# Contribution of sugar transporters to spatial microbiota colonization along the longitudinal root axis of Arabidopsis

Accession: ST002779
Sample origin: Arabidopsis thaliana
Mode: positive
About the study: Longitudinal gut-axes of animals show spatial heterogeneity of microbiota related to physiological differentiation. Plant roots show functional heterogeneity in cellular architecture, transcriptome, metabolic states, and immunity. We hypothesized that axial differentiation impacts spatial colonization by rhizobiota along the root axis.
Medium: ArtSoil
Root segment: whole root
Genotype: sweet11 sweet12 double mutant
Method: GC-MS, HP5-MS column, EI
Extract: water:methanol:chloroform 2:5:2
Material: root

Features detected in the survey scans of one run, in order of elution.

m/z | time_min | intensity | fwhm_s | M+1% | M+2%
505.1 | 19.96 | 5.1e3 | 2 | 48 | 15
325.0 | 19.96 | 5.1e3 | 2 | - | -
242.1 | 19.96 | 4.4e3 | 2 | - | -
289.1 | 19.96 | 4.4e3 | 2 | - | -
151.0 | 19.96 | 4.2e3 | 2 | - | -
139.0 | 19.96 | 4.1e3 | 2 | - | -
161.0 | 19.96 | 4.1e3 | 2 | - | -
202.1 | 19.96 | 4.0e3 | 2 | - | -
187.0 | 19.96 | 3.9e3 | 2 | - | -
83.0 | 19.96 | 3.9e3 | 2 | - | -
464.2 | 19.96 | 3.9e3 | 2 | - | -
416.0 | 19.96 | 3.8e3 | 2 | - | -
359.1 | 19.96 | 3.8e3 | 2 | - | -
463.2 | 19.96 | 3.6e3 | 2 | - | -
373.1 | 19.96 | 3.6e3 | 2 | - | -
277.1 | 19.96 | 3.5e3 | 1 | - | -
339.0 | 19.96 | 3.5e3 | 2 | 36 | -
99.0 | 19.96 | 3.2e3 | 2 | - | -
228.0 | 19.96 | 2.8e3 | 2 | - | -
275.1 | 19.96 | 2.8e3 | 2 | 27 | -
489.1 | 19.96 | 2.6e3 | 2 | 47 | -
377.1 | 19.96 | 2.5e3 | 2 | - | -
256.1 | 19.96 | 2.5e3 | 2 | - | -
235.0 | 19.96 | 2.5e3 | 2 | - | -
154.0 | 19.96 | 2.3e3 | 2 | - | -
266.0 | 19.96 | 2.2e3 | 2 | - | -
431.1 | 19.96 | 1.9e4 | 2 | 32 | 22
341.0 | 19.96 | 1.7e4 | 2 | 36 | -
503.2 | 19.96 | 1.5e4 | 2 | 53 | -
450.2 | 19.96 | 1.4e4 | 2 | - | -
415.1 | 19.96 | 8.2e3 | 2 | - | -
343.0 | 19.96 | 5.4e3 | 2 | 25 | -
304.1 | 19.96 | 3.8e3 | 2 | - | -
399.0 | 19.96 | 3.6e3 | 2 | - | -
85.0 | 19.96 | 3.5e3 | 3 | - | -
403.0 | 19.96 | 2.4e3 | 2 | 32 | -
475.0 | 19.96 | 2.4e3 | 2 | 46 | -
280.1 | 19.96 | 2.3e3 | 2 | - | -
465.2 | 19.96 | 2.2e3 | 2 | - | -
263.1 | 19.97 | 3.7e3 | 3 | 30 | -
